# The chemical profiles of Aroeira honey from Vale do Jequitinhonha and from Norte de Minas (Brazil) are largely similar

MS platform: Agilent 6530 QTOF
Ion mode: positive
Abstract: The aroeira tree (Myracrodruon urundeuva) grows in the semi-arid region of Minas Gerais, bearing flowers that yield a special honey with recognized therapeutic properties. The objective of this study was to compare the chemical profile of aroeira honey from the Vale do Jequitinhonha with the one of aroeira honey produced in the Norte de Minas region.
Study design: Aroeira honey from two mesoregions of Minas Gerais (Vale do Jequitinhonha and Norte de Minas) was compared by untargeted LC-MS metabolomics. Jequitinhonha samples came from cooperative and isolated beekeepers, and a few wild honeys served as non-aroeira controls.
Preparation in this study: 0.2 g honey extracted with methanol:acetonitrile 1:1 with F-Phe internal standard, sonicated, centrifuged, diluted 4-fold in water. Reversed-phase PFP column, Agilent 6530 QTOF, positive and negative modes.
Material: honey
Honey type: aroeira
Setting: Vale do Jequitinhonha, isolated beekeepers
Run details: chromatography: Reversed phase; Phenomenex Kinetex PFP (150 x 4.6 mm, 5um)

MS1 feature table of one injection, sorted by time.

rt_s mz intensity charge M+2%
144 152.023 2.0e3 - -
144 131.017 1.9e3 - -
144 205.031 1.9e3 - -
144 440.177 1.7e3 - -
144 169.008 1.6e3 - -
144 140.023 1.6e3 - -
144 410.166 1.0e3 - -
144 169.056 1.0e3 - -
145 250.130 3.6e3 - -
145 547.145 3.5e3 - -
145 289.058 3.5e3 - -
145 759.167 3.1e3 - -
145 202.071 2.8e3 - -
145 449.004 2.4e3 - -
145 290.082 2.2e3 - -
145 305.075 2.2e3 - -
145 268.102 2.1e3 - -
145 395.117 1.7e3 - -
145 349.074 1.6e3 - -
145 567.104 1.6e3 - -
145 396.152 1.3e3 - -
145 399.090 1.0e3 - -
145 363.171 1.0e3 - -
145 277.104 4.2e3 - -
145 337.023 4.1e3 - -
145 211.071 3.9e3 - -
145 695.206 3.5e3 2 -
145 739.161 3.2e3 - -
145 525.664 2.8e3 - -
145 729.157 2.5e3 - -
145 245.055 2.5e3 - -
145 186.078 2.4e3 - -
145 857.760 2.0e3 2 -
145 622.169 1.9e3 - -
145 738.153 1.5e3 - -
145 369.087 1.4e3 - -
145 172.062 1.3e3 - -
146 277.102 3.3e3 - -
146 162.076 2.6e3 - -
146 183.050 2.1e3 - -
146 606.188 1.9e3 - -
146 784.224 1.8e3 - -
146 110.013 1.8e3 - -
146 435.637 1.7e3 - -
146 216.087 3.4e3 - -
146 132.065 3.3e3 - -
146 270.064 2.4e3 - -
147 192.047 4.1e3 - -
147 857.263 2.3e3 1 -
147 221.034 3.4e3 - -
147 173.029 1.6e3 - -
147 545.136 1.3e3 - -
147 492.142 1.2e3 - -
147 230.101 1.0e3 - -
148 191.541 4.1e3 - -
148 263.063 3.5e3 - -
148 255.097 3.1e3 - -
148 129.054 3.0e3 - -
148 434.620 2.0e3 - -
148 103.040 1.9e3 - -
148 516.161 1.7e3 - -
148 196.063 1.4e3 - -
148 929.283 1.1e3 - -
148 848.755 1.0e3 - -
148 515.146 3.4e3 - -
148 182.997 3.0e3 - -
148 113.024 2.5e3 - -
148 630.225 2.1e3 - -
148 245.114 1.9e3 - -
148 344.089 1.8e3 - -
148 164.067 1.4e3 - -
148 677.198 1.3e3 - -
148 142.050 1.3e3 - -
148 444.630 1.2e3 - -
148 396.148 1.0e3 - -
149 605.177 4.0e3 - -
149 146.024 3.9e3 - -
149 489.102 3.3e3 - -
149 155.027 3.2e3 - -
149 307.012 2.7e3 - -
149 238.071 2.4e3 - -
149 264.077 2.3e3 - -
149 113.071 2.3e3 - -
149 217.050 2.3e3 - -
149 198.970 2.0e3 - -
149 152.986 1.9e3 - -
149 371.089 1.8e3 - -
149 345.104 1.7e3 - -
149 414.161 1.4e3 - -
149 596.676 1.3e3 - -
149 243.017 1.2e3 - -
149 767.729 1.1e3 - -
149 201.075 1.1e3 - -
149 149.060 4.2e3 - -
149 403.125 3.8e3 - -
149 311.075 3.5e3 - -
149 137.022 3.4e3 - -
149 901.284 3.3e3 - -
149 541.152 3.1e3 1 -
149 487.171 2.1e3 - -
149 167.032 2.1e3 - -
149 125.061 2.0e3 - -
149 175.040 2.0e3 - -
149 703.207 1.6e3 - -
149 261.100 1.5e3 - -
149 228.087 1.5e3 - -
149 349.132 1.4e3 - -
149 811.273 1.3e3 - -
149 523.137 1.2e3 - -
149 330.089 1.2e3 - -
149 112.048 1.1e3 - -
149 148.051 1.1e3 - -
149 685.196 1.0e3 - -
149 853.262 1.0e3 - -
149 444.169 9.5e2 - -
150 189.055 4.2e3 - -
150 379.103 4.2e3 - -
150 505.196 4.1e3 1 -
150 259.084 4.0e3 - -
150 361.153 3.8e3 - -
150 246.098 3.8e3 - -
150 153.055 3.7e3 - -
150 107.050 3.6e3 - -
150 179.070 3.4e3 - -
150 559.166 3.2e3 1 -
150 729.244 3.1e3 - -
150 119.050 3.0e3 - -
150 243.088 2.9e3 - -
150 101.024 2.8e3 - -
150 208.063 2.7e3 - -
150 141.055 2.7e3 - -
150 369.119 2.6e3 - -
150 183.065 2.4e3 - -
150 649.219 2.3e3 - -
150 361.084 2.2e3 - -
150 159.077 1.9e3 - -
150 213.082 1.8e3 - -
150 405.139 1.8e3 - -
150 333.093 1.7e3 - -
150 379.034 1.6e3 - -
150 143.034 1.5e3 - -
150 1063.335 1.4e3 1 -
150 157.052 1.4e3 - -
150 891.296 1.4e3 - -
150 173.043 1.4e3 - -
150 151.074 1.4e3 - -
150 512.154 1.3e3 - -
150 179.032 1.2e3 - -
150 973.324 1.1e3 - -
150 775.245 1.0e3 - -
150 167.071 1.0e3 - -
150 144.066 3.4e3 - -
150 282.116 3.3e3 - -
150 121.029 3.3e3 - -
150 161.061 3.1e3 - -
150 121.060 2.3e3 - -
150 117.055 1.9e3 - -
150 173.047 1.9e3 - -
150 565.177 1.9e3 - -
150 351.108 1.7e3 - -
150 919.287 1.7e3 - -
150 703.199 1.6e3 - -
150 721.219 1.3e3 - -
150 455.119 1.3e3 - -
150 351.060 1.2e3 - -
150 105.071 1.2e3 - -
150 120.066 1.2e3 - -
150 450.159 1.1e3 - -
150 197.046 1.1e3 - -
151 133.062 2.5e3 - -
151 242.075 2.3e3 - -
151 131.050 1.9e3 - -
151 126.055 1.9e3 - -
151 150.027 1.3e3 - -
151 159.045 1.2e3 - -
151 631.218 1.2e3 - -
151 368.116 3.7e3 - -
151 374.167 3.5e3 1 -
151 294.119 2.1e3 - -
151 421.134 2.0e3 - -
151 264.143 1.8e3 - -
151 263.575 1.7e3 - -
152 687.178 4.0e3 - -
152 653.191 1.9e3 - -
152 249.117 1.5e3 - -
152 797.233 1.4e3 - -
152 1481.465 1.1e3 1 -
152 1487.453 1.1e3 - -
152 1163.854 1.0e3 - -
152 648.233 9.7e2 - -
152 666.246 4.1e3 1 -
152 1319.410 2.5e3 1 -
152 100.076 1.9e3 - -
152 162.111 1.9e3 - -
152 828.295 1.5e3 - -
152 364.092 1.5e3 - -
153 1157.358 3.7e3 1 39
153 203.150 1.4e3 - -
153 428.177 1.0e3 - -
153 929.279 2.2e3 2 -
153 1262.387 1.2e3 2 -
153 688.178 1.2e3 - -
153 238.117 1.1e3 - -
153 1334.408 1.1e3 2 -
153 937.271 1.0e3 - -
154 1010.307 2.3e3 2 -
154 338.157 2.0e3 - -
154 1091.331 1.6e3 2 -
154 1416.444 1.4e3 - -
154 1172.358 1.3e3 1 -
154 840.254 1.1e3 - -
154 740.163 1.0e3 - -
154 1254.396 9.6e2 - -
154 522.204 3.7e3 - -
154 767.228 3.5e3 2 -
154 848.258 2.7e3 2 -
154 434.121 2.1e3 - -
154 1010.804 1.9e3 2 -
154 515.145 1.8e3 - -
154 606.190 1.7e3 - -
154 1001.301 1.6e3 - -
154 867.248 1.5e3 - -
154 1253.887 1.4e3 - -
154 856.241 1.3e3 2 -
154 920.280 1.3e3 - -
154 1325.405 1.2e3 - -
154 677.195 1.2e3 2 -
154 316.110 1.1e3 - -
154 1082.331 1.1e3 1 -
154 280.052 1.0e3 - -
154 775.717 9.6e2 - -
154 1163.355 9.6e2 1 -
155 310.097 4.1e3 - -
155 686.203 4.0e3 2 -
155 1100.336 3.2e3 2 -
155 274.079 2.6e3 - -
155 452.110 2.2e3 - -
155 622.168 2.0e3 2 -
155 187.018 1.9e3 - -
155 121.050 1.5e3 - -
155 289.056 1.5e3 - -
155 320.146 1.5e3 - -
155 174.969 1.5e3 - -
155 169.010 1.4e3 - -
155 613.170 1.4e3 - -
155 487.178 1.3e3 - -
155 310.134 1.3e3 - -
155 937.772 1.3e3 - -
155 1011.821 1.2e3 - -
155 155.024 1.2e3 - -
155 1018.293 1.1e3 2 -
155 125.000 1.1e3 - -
155 307.012 1.1e3 - -
155 337.109 9.5e2 - -
155 416.168 3.7e3 - -
155 1019.310 3.4e3 2 -
155 129.065 3.2e3 - -
155 420.164 2.8e3 - -
155 687.208 2.7e3 1 -
155 946.274 2.6e3 2 -
155 203.096 2.3e3 - -
155 694.190 1.8e3 - -
155 597.184 1.7e3 - -
155 436.139 1.7e3 - -
155 460.157 1.6e3 - -
155 114.092 1.5e3 - -
155 1092.341 1.5e3 2 -
155 166.058 1.4e3 - -
155 687.723 1.1e3 2 -
155 558.090 1.1e3 - -
155 319.132 1.0e3 - -
156 703.195 3.2e3 1 -
156 356.147 2.5e3 - -
156 1014.318 2.2e3 1 -
156 1175.369 1.9e3 - -
156 1181.365 1.9e3 2 -
156 775.216 1.6e3 - -
156 1027.299 1.5e3 2 -
156 536.218 1.3e3 - -
156 142.087 1.2e3 - -
156 1263.395 1.1e3 2 -
156 1108.325 1.1e3 2 -
156 759.239 9.7e2 - -
156 1190.362 3.1e3 - -
156 708.224 1.8e3 - -
156 1271.395 1.7e3 - -
156 1337.421 1.2e3 - -
156 1352.418 1.2e3 2 -
156 214.082 1.1e3 - -
156 720.142 1.1e3 - -
156 1279.384 9.8e2 - -
157 458.186 3.2e3 - -
157 1481.465 1.2e3 - -
157 1643.517 1.1e3 1 -
158 184.072 1.7e3 - -
158 1176.372 1.1e3 - -
158 235.063 9.7e2 - -
158 1288.390 2.6e3 2 -
158 1271.898 1.6e3 2 -
158 1355.434 1.3e3 1 -
158 1532.986 1.2e3 - -
158 270.098 9.4e2 - -
159 1361.426 2.6e3 2 -
159 692.204 1.5e3 - -
159 1369.417 1.4e3 2 -
159 282.109 1.4e3 - -
159 140.069 1.2e3 - -
159 776.838 1.2e3 - -
159 773.104 1.1e3 - -
159 1035.311 9.5e2 - -
160 1117.332 4.2e3 2 -
160 1190.371 3.5e3 2 -
160 1101.350 3.0e3 2 -
160 280.094 2.2e3 - -
160 703.695 2.2e3 2 -
160 1198.358 1.7e3 2 -
160 526.149 1.6e3 - -
160 850.265 1.6e3 - -
160 687.716 1.3e3 2 -
160 469.111 1.2e3 - -
160 783.728 1.2e3 - -
160 1182.881 1.1e3 - -
160 1442.452 1.1e3 2 -
160 850.778 1.1e3 - -
160 1353.437 1.0e3 - -
160 124.076 3.1e3 - -
160 1063.266 3.0e3 1 28
160 613.162 2.9e3 2 -
160 849.267 2.8e3 2 -
160 597.191 2.5e3 2 -
160 871.251 2.0e3 - -
160 305.082 1.9e3 - -
160 172.096 1.6e3 - -
160 223.063 1.3e3 - -
160 407.106 1.3e3 - -
161 435.135 4.2e3 2 -
161 363.093 3.2e3 - -
161 439.053 3.0e3 - -
161 508.164 2.8e3 - -
161 368.112 2.1e3 - -
161 533.145 1.8e3 - -
161 142.086 1.8e3 - -
161 622.172 1.4e3 - -
161 426.130 1.3e3 - -
161 444.626 1.2e3 - -
161 387.090 1.1e3 - -
161 286.130 2.8e3 - -
161 188.092 2.7e3 - -
161 316.115 2.5e3 - -
161 396.186 2.5e3 - -
161 298.104 2.1e3 - -
161 174.112 2.0e3 - -
161 229.029 1.9e3 - -
161 761.228 1.9e3 - -
161 511.124 1.7e3 - -
161 428.120 1.6e3 - -
161 453.118 1.6e3 - -
161 548.151 1.5e3 - -
161 549.095 1.4e3 - -
161 367.172 1.3e3 - -
161 379.175 1.3e3 - -
161 146.053 1.2e3 - -
161 207.028 1.2e3 - -
161 387.039 1.2e3 - -
161 351.069 1.2e3 - -
161 396.036 1.2e3 - -
161 354.610 1.1e3 - -
161 131.017 1.0e3 - -
162 264.143 2.8e3 - -
162 1047.292 2.5e3 - -
162 721.147 2.3e3 - -
162 255.075 1.6e3 - -
162 126.092 1.6e3 - -
162 361.080 1.6e3 - -
162 146.116 1.6e3 - -
162 257.056 1.5e3 - -
162 452.112 1.3e3 - -
162 378.176 1.3e3 - -
162 129.056 1.2e3 - -
162 156.102 1.2e3 - -
162 615.175 1.2e3 - -
162 122.059 1.2e3 - -
162 144.025 1.0e3 - -
162 264.077 3.6e3 - -
162 664.206 3.4e3 - -
162 901.213 1.8e3 - -
162 271.041 1.8e3 - -
162 301.051 1.4e3 - -
162 265.076 1.4e3 - -
162 340.153 1.4e3 - -
162 1089.284 1.2e3 - -
163 614.181 4.1e3 - -
163 579.101 3.9e3 - -
163 337.022 3.6e3 - -
163 397.043 3.5e3 - -
163 247.040 3.3e3 - -
163 130.087 3.2e3 - -
163 116.047 2.9e3 - -
163 146.025 1.7e3 - -
163 641.100 1.6e3 - -
